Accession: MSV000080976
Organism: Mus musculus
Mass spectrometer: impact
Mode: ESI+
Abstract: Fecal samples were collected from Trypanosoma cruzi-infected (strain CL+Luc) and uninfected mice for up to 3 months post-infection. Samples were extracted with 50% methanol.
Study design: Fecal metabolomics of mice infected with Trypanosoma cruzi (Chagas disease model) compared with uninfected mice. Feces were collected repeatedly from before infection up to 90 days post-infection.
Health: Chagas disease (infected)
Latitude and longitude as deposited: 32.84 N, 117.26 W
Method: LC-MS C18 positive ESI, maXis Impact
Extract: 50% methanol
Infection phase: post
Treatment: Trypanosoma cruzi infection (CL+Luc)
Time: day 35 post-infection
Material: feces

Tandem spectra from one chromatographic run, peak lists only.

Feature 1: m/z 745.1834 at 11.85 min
117.0961 6
380.2511 6
389.2533 6
409.2713 9
438.2902 8
447.2941 7
467.3132 8
496.3326 9
505.3333 5
621.4204 6
679.4601 6
725.4995 43
725.8341 43
726.1686 25
726.5013 12
737.5024 7
741.5110 6
745.1817 100

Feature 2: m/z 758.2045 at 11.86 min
117.0965 80
175.1376 69
380.2496 63
402.2649 65
431.2790 61
438.2933 83
447.2941 64
460.3030 73
467.3116 65
489.3235 100
491.3184 61
496.3335 67
518.3472 65
621.4154 66
665.4442 60
679.4599 58
737.5059 61
755.1827 67

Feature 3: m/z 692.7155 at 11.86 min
117.0956 5
133.0897 6
226.9548 4
424.2781 4
446.2931 5
447.2820 4
453.2983 5
475.3069 4
496.3333 4
496.8373 4
497.3290 5
525.3483 5
541.3510 4
569.3851 5
621.4216 5
681.4455 5
689.4678 6
692.7146 100

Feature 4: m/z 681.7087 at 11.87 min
115.0794 4
395.2577 6
424.2802 7
461.2969 6
475.3060 5
497.3221 5
504.3278 5
555.3597 6
569.3770 4
613.4031 5
667.2006 5
677.9556 6
678.2028 15
678.4515 11
678.7024 11
678.9554 9
679.4608 5
681.7104 100

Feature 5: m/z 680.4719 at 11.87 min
99.0849 15
117.0975 17
157.1285 14
439.2790 17
446.2875 19
447.2917 19
475.3105 15
504.3317 17
583.3958 15
667.1893 18
676.9680 30
677.4089 82
677.4601 40
677.7003 17
677.9543 55
678.2073 76
678.4514 100
678.7069 29

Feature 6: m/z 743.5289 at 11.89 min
389.2534 21
409.2690 28
438.2892 33
447.2945 25
467.3111 30
467.8077 19
496.3322 26
505.3338 21
525.3542 18
679.4599 20
725.4988 53
725.8354 65
726.1703 21
737.5026 28
740.1728 63
740.5081 100
740.8445 70
741.1756 28

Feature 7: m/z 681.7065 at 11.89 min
359.2225 4
395.2527 4
410.2591 5
446.2883 4
475.3058 4
482.3136 4
505.3227 4
511.3353 4
519.3334 4
548.3558 4
555.3658 4
591.3885 4
678.2070 10
678.4147 5
678.4546 9
678.7144 4
679.4553 5
681.7073 100

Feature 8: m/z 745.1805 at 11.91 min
117.0954 4
380.2477 5
389.2519 5
409.2705 7
438.2892 9
447.2939 6
467.3093 8
467.8128 5
496.3321 9
505.3340 4
525.3533 6
621.4162 5
679.4609 5
725.4975 9
725.8339 10
726.1682 5
737.5004 7
745.1807 100

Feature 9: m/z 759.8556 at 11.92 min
117.0958 5
380.2497 3
389.2516 3
402.2630 4
409.2692 4
431.2831 5
438.2887 4
447.2939 4
460.3029 4
467.3117 4
489.3235 4
518.3461 3
525.3530 3
665.4475 3
679.4595 3
723.4852 3
737.4994 4
759.8569 100

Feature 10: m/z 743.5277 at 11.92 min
117.0954 48
175.1364 39
389.2540 45
409.2693 55
438.2910 70
447.2922 58
467.3099 75
496.3322 69
505.3356 50
525.3525 53
621.4169 46
679.4615 47
725.4966 55
725.8340 53
737.5007 59
740.1737 49
740.5056 100
740.8450 54

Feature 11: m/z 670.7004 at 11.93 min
87.0502 4
133.0898 4
381.2390 4
388.2453 6
403.2469 4
409.2592 4
424.2745 5
439.2842 6
497.3200 5
533.3553 5
540.3566 4
555.3687 4
562.3722 5
666.9531 4
667.2028 16
667.4478 17
667.7004 13
670.7004 100

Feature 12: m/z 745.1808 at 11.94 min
380.2485 5
389.2531 5
409.2691 7
438.2913 8
438.7929 4
447.2954 6
467.3110 8
467.8129 5
496.3331 7
496.8329 4
505.3343 5
525.3524 6
554.3765 4
563.3776 4
621.4167 4
679.4612 6
737.5021 7
745.1805 100

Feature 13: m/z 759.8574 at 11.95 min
117.0958 3
175.1378 3
402.2629 3
409.2679 4
431.2814 5
433.2806 3
438.2915 5
447.2932 3
460.3034 4
467.3120 3
489.3221 5
496.3307 3
518.3433 4
525.3508 3
679.4634 3
723.4891 3
737.5035 3
759.8562 100

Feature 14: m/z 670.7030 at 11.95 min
117.0960 4
133.0906 5
175.1375 3
402.2597 3
438.2875 3
446.2888 4
453.2954 4
475.3057 3
482.3119 3
504.3268 3
519.3331 4
533.3482 4
569.3767 4
667.1973 8
667.4476 11
667.7012 5
667.9486 4
670.7006 100

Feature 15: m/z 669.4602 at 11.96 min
115.0817 13
117.0954 22
158.9701 17
226.9550 36
504.3265 11
533.3509 15
540.3635 11
562.3652 11
613.4060 11
623.3967 12
665.9538 54
666.2064 87
666.4561 100
666.7076 62
666.9531 50
667.1968 48
667.4468 48
667.6917 16

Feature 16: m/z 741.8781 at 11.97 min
117.0958 56
380.2469 60
389.2528 68
409.2703 96
438.2911 99
438.7910 53
447.2924 77
467.3102 100
467.8130 48
496.3307 88
505.3354 61
525.3518 74
554.3743 61
563.3773 52
621.4173 59
679.4593 68
737.5026 72
740.2441 46

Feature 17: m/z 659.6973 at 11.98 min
417.2717 4
438.2909 4
439.2836 4
453.2979 6
505.3315 5
525.3491 4
526.3438 4
533.3544 5
533.8521 4
554.3775 4
569.3900 4
620.4152 4
645.4278 4
656.1879 17
656.4390 22
656.6884 15
656.9424 4
659.6956 100

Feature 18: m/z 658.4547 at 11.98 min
117.0948 9
175.1371 9
389.2487 9
438.2917 12
439.2831 8
453.2942 8
468.3002 8
482.3135 9
511.3333 12
525.3553 10
562.3648 9
576.3808 8
645.1846 14
655.9421 58
656.1922 100
656.4429 71
656.6938 39
656.9432 15

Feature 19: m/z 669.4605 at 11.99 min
117.0952 15
158.9691 14
226.9545 27
417.2657 13
453.2965 12
504.3287 12
519.3337 12
533.3513 17
540.3532 12
555.3681 14
665.9563 44
666.2064 69
666.4578 100
666.7120 47
666.9463 29
667.2026 31
667.4454 29
667.6959 13

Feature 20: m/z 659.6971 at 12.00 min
133.0900 5
226.9537 4
417.2669 4
438.2942 4
439.2836 6
446.2905 4
453.2932 5
467.3091 4
489.3188 4
496.3305 6
497.3241 4
504.3244 4
612.4124 4
656.1928 12
656.4433 16
656.6915 7
656.9384 4
659.6940 100

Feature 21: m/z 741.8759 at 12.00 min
380.2481 53
389.2538 65
409.2688 73
438.2904 95
438.7916 40
447.2955 73
467.3119 100
467.8116 45
496.3315 87
496.8326 43
505.3364 57
525.3525 70
525.8539 50
554.3729 50
563.3785 54
621.4204 57
679.4600 64
737.5042 79

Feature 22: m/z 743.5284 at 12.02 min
117.0958 54
175.1374 51
380.2485 59
389.2528 61
409.2688 81
438.2901 99
447.2938 83
467.3113 100
467.8132 50
496.3320 91
496.8344 44
505.3363 70
525.3522 73
554.3743 44
563.3784 58
621.4177 62
679.4619 80
737.5007 93

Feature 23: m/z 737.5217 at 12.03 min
117.0963 100
175.1371 56
186.1281 47
233.1778 51
380.2481 51
389.2540 71
409.2697 89
438.2910 80
447.2942 79
467.3101 73
496.3309 64
505.3346 91
525.3525 73
554.3735 54
563.3759 78
583.3943 42
621.4163 76
679.4602 78

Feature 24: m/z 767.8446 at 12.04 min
99.0859 2
226.9557 9
409.2683 2
744.8471 94
745.1804 100
745.3616 2
745.5150 66
745.8479 37
746.1839 15
746.5149 6
746.8446 2
764.1844 10
764.5237 17
764.8627 12
765.1907 7
765.5198 6

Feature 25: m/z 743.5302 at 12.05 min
117.0958 57
175.1374 52
380.2490 53
389.2538 69
409.2700 82
438.2895 85
447.2943 86
467.3107 100
467.8129 55
496.3310 95
496.8324 53
505.3361 73
525.3533 77
554.3746 59
563.3768 71
621.4186 67
679.4626 82
737.5019 91

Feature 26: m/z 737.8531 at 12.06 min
117.0963 79
157.1268 41
175.1377 82
233.1777 38
380.2473 60
389.2549 69
409.2703 75
438.2914 93
447.2951 100
467.3115 92
467.8118 44
496.3327 70
505.3340 82
525.3538 59
554.3730 42
563.3776 76
621.4151 59
679.4592 65

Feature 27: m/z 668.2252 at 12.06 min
226.9555 30
389.2472 17
409.2720 19
438.2873 20
439.2834 17
467.3108 23
482.3116 16
489.3231 16
496.3297 17
497.3241 17
525.3514 22
554.3697 18
554.8738 16
612.4133 17
665.9570 72
666.2089 98
666.4594 100
666.7106 45

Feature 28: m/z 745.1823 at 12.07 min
380.2487 5
389.2527 5
409.2704 7
438.2906 9
438.7918 4
447.2952 7
467.3112 9
467.8142 4
496.3327 8
496.8337 4
505.3367 5
525.3524 6
554.3745 5
563.3771 5
621.4194 5
679.4610 6
737.5034 7
745.1821 100

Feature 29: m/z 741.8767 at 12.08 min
117.0957 40
175.1368 38
380.2495 55
389.2529 51
409.2701 84
438.2895 81
447.2943 74
467.3116 100
467.8120 40
496.3312 77
496.8338 44
505.3369 54
525.3524 66
554.3748 54
563.3788 41
621.4188 55
679.4606 61
737.5024 76

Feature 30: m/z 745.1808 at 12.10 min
117.0961 4
380.2485 6
389.2536 6
409.2691 7
438.2902 9
447.2952 7
467.3126 8
467.8134 4
496.3311 7
496.8346 4
505.3356 6
525.3531 6
554.3739 6
563.3793 5
621.4180 5
679.4608 6
737.5016 7
745.1815 100

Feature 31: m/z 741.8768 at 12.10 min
117.0960 46
380.2491 52
389.2535 56
409.2697 74
438.2900 96
447.2943 71
467.3120 100
467.8132 43
496.3312 78
496.8326 38
505.3353 48
525.3520 69
525.8562 40
554.3737 54
563.3776 48
621.4201 48
679.4597 56
737.5023 78

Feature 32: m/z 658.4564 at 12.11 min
117.0956 100
175.1374 66
233.1802 60
380.2499 62
389.2569 60
409.2708 58
446.2894 56
453.2979 63
467.3119 68
489.3257 63
496.3365 94
525.3513 79
526.3436 70
541.3535 72
554.3712 56
555.3653 69
655.9421 79
656.1927 56

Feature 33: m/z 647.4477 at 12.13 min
117.0966 100
233.1794 60
417.2667 48
419.2649 49
433.2793 52
438.7868 48
447.2952 62
496.3307 48
511.3417 52
518.3473 50
525.3463 65
540.3682 61
548.3581 57
598.4041 49
644.9304 77
645.1859 87
645.4401 80
647.4391 90

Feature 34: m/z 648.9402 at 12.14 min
117.0959 4
395.2547 5
409.2691 7
438.2895 9
446.2870 5
447.2956 5
460.3011 5
467.3123 5
475.3099 4
482.3133 6
496.3363 4
504.3311 6
554.3766 6
569.3770 5
645.4392 7
646.4293 7
647.4296 8
648.9408 100

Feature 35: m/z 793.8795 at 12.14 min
117.0969 8
175.1383 4
409.2692 4
424.2760 7
438.2898 5
447.2944 4
453.2968 6
467.3124 7
482.3194 6
496.3315 5
511.3382 6
525.3536 4
540.3601 5
737.5062 4
744.8495 9
745.1806 8
745.5169 6
793.8805 100

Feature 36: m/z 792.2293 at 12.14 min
117.0962 100
157.1273 51
175.1369 65
395.2555 48
409.2726 51
424.2760 50
438.2896 59
453.2967 62
467.3107 52
482.3176 72
496.3320 51
505.3360 45
540.3613 46
737.5052 48
744.8478 87
745.1818 78
745.5171 56
767.5133 46

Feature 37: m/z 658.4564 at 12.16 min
117.0965 80
409.2693 88
438.2892 95
447.2957 100
460.3015 63
467.3150 75
489.3239 62
490.3236 62
496.3330 90
497.3298 90
505.3301 71
512.3216 69
518.3441 63
541.3449 64
563.3731 73
583.3965 79
628.4086 71
653.4125 78

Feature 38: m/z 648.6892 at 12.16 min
117.0966 5
380.2529 5
402.2608 5
431.2814 5
438.2934 6
439.2838 5
460.3055 6
467.3120 5
496.3312 6
497.3249 4
504.3297 5
511.3360 4
525.3513 7
583.3909 5
637.4111 4
645.4427 4
646.4238 4
648.6879 100

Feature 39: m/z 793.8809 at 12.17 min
117.0954 5
157.1269 5
409.2694 4
424.2766 5
438.2911 5
447.2949 4
453.2960 6
467.3096 4
482.3177 5
496.3318 4
511.3385 7
511.8400 4
563.3788 5
569.3791 5
737.5044 4
744.8468 6
745.1826 6
793.8801 100

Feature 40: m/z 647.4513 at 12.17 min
402.2645 62
409.2712 55
410.2688 64
431.2756 69
438.2874 71
446.2930 67
447.2936 59
467.3114 65
482.3169 60
489.3184 88
540.3583 59
548.3610 56
554.3744 100
555.3702 57
577.3740 63
644.9365 77
645.1759 73
645.4453 69

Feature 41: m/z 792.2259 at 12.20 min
117.0956 52
380.2479 45
389.2541 41
424.2726 57
438.2913 48
453.2964 53
467.3095 49
482.3163 48
496.3315 52
511.3381 45
525.3543 42
540.3566 41
569.3756 49
737.5050 54
744.8475 90
745.1821 100
745.5116 75
767.5122 42

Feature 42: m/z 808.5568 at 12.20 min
117.0964 4
157.1267 4
389.2513 4
417.2663 4
438.2919 3
446.2864 4
447.2948 3
467.3108 4
475.3078 6
496.3334 4
504.3300 4
505.3340 4
533.3510 4
562.3680 5
621.4194 3
737.5003 4
795.5420 4
808.5541 100

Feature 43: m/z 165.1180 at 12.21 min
66.0409 14
107.0652 100
122.0799 6
124.0922 82
148.0943 15

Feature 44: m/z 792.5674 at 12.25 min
99.0864 36
115.0787 54
117.0955 100
175.1365 66
226.9570 38
233.1784 36
419.2703 37
424.2745 42
447.2989 37
453.2995 40
467.3132 37
482.3163 42
496.3409 63
505.3386 44
679.4713 41
744.8484 76
745.1667 48
767.5177 65
